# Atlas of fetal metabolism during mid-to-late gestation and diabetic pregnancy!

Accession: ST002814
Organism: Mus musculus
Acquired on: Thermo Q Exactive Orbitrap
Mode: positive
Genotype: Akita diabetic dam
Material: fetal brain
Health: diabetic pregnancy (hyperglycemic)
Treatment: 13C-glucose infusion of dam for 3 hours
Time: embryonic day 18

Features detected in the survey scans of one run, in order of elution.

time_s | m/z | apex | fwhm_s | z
1008 | 452.8785 | 7.5e3 | 191 | -
1008 | 282.9715 | 5.8e3 | 124 | -
1008 | 281.9691 | 5.8e3 | 125 | -
1011 | 212.1363 | 1.9e4 | 207 | -
1011 | 437.8968 | 7.4e3 | 174 | -
1011 | 180.0020 | 6.9e3 | 142 | -
1011 | 259.9614 | 6.6e3 | 188 | -
1011 | 304.9352 | 5.6e3 | 42 | -
1011 | 255.2306 | 5.3e3 | 49 | -
1011 | 315.1476 | 4.9e3 | 21 | -
1015 | 273.9586 | 4.9e4 | 198 | -
1015 | 174.0002 | 1.9e4 | 198 | -
1015 | 300.9215 | 1.1e4 | 209 | -
1015 | 245.0187 | 8.4e3 | 202 | -
1015 | 140.0206 | 5.4e3 | 48 | -
1015 | 179.0097 | 5.0e3 | 49 | -
1015 | 100.0393 | 4.9e3 | 100 | -
1018 | 247.9816 | 1.3e4 | 199 | -
1018 | 216.0471 | 7.7e3 | 170 | -
1018 | 294.0237 | 6.7e3 | 142 | -
1018 | 100.0243 | 5.9e3 | 247 | -
1018 | 239.1478 | 5.6e3 | 45 | -
1018 | 137.9797 | 5.2e3 | 35 | -
1018 | 178.9022 | 4.3e3 | 49 | -
1018 | 180.9032 | 4.1e3 | 21 | -
1021 | 197.0160 | 7.6e4 | 219 | -
1021 | 297.9585 | 3.3e4 | 230 | -
1021 | 274.9426 | 1.6e4 | 209 | -
1021 | 103.0866 | 4.5e3 | 66 | -
1025 | 143.0390 | 1.5e5 | 257 | -
1025 | 233.9665 | 1.5e4 | 195 | -
1025 | 156.0020 | 7.9e3 | 146 | -
1025 | 102.0129 | 7.7e3 | 212 | -
1025 | 244.2256 | 7.5e3 | 346 | -
1025 | 220.1765 | 6.8e3 | 121 | -
1025 | 219.9881 | 6.4e3 | 254 | -
1025 | 196.1170 | 6.2e3 | 261 | -
1025 | 155.9895 | 6.0e3 | 156 | -
1025 | 154.0855 | 5.7e3 | 97 | -
1025 | 360.9004 | 5.3e3 | 28 | -
1025 | 330.2005 | 4.8e3 | 66 | -
1025 | 215.1565 | 4.8e3 | 42 | -
1025 | 218.1094 | 4.7e3 | 38 | -
1025 | 174.1482 | 4.6e3 | 72 | -
1025 | 227.1993 | 4.6e3 | 69 | -
1025 | 174.0127 | 4.6e3 | 52 | -
1028 | 173.0162 | 1.6e4 | 198 | -
1028 | 239.9629 | 1.0e4 | 292 | -
1028 | 299.2565 | 5.1e3 | 24 | -
1028 | 219.9702 | 4.8e3 | 25 | -
1028 | 272.2570 | 4.6e3 | 49 | -
1028 | 294.0545 | 4.6e3 | 76 | -
1028 | 129.0905 | 4.1e3 | 24 | -
1032 | 198.0001 | 3.6e4 | 230 | -
1032 | 199.9951 | 1.9e4 | 184 | -
1032 | 212.0730 | 1.9e4 | 28 | -
1032 | 199.9790 | 7.1e3 | 167 | -
1032 | 445.1627 | 5.7e3 | 55 | -
1032 | 88.0580 | 4.8e3 | 28 | -
1035 | 212.0594 | 6.0e4 | 41 | -
1035 | 122.0060 | 4.8e4 | 308 | -
1035 | 212.0802 | 2.1e4 | 41 | -
1035 | 144.0423 | 7.4e3 | 201 | -
1035 | 166.0968 | 5.6e3 | 35 | -
1035 | 206.1016 | 5.5e3 | 62 | -
1039 | 137.9833 | 3.4e4 | 312 | -
1039 | 359.9202 | 1.1e4 | 152 | -
1039 | 167.0460 | 7.4e3 | 228 | -
1039 | 111.1167 | 6.0e3 | 187 | -
1039 | 201.1586 | 5.4e3 | 69 | -
1039 | 438.8381 | 5.3e3 | 34 | -
1042 | 96.9573 | 1.1e4 | 302 | -
1042 | 378.8723 | 9.3e3 | 90 | -
1042 | 121.9727 | 8.0e3 | 282 | -
1042 | 240.9174 | 5.3e3 | 52 | -
1042 | 232.1170 | 5.0e3 | 49 | -
1042 | 358.8865 | 4.5e3 | 18 | -
1046 | 374.9013 | 2.3e4 | 212 | -
1046 | 418.8909 | 1.8e4 | 205 | -
1046 | 220.9184 | 6.2e3 | 107 | -
1046 | 118.0816 | 4.5e3 | 55 | -
1049 | 126.0522 | 1.6e4 | 83 | -
1049 | 178.9678 | 1.2e4 | 114 | -
1049 | 162.0698 | 8.6e3 | 226 | -
1049 | 356.0039 | 7.2e3 | 268 | -
1049 | 118.0904 | 4.8e3 | 96 | -
1049 | 84.0446 | 4.7e3 | 35 | -
1049 | 156.9899 | 4.6e3 | 38 | -
1052 | 212.0899 | 9.6e4 | 93 | -
1052 | 120.9719 | 5.9e4 | 302 | -
1052 | 212.0629 | 4.3e4 | 34 | -
1052 | 219.9818 | 3.9e4 | 216 | -
1052 | 198.9609 | 1.2e4 | 80 | -
1052 | 196.9660 | 1.2e4 | 173 | -
1052 | 222.9453 | 8.5e3 | 103 | -
1052 | 252.0479 | 6.7e3 | 254 | -
1052 | 314.0476 | 5.8e3 | 156 | -
1052 | 95.0396 | 5.6e3 | 73 | -
1056 | 212.1049 | 3.7e4 | 38 | -
1056 | 136.9492 | 1.8e4 | 222 | -
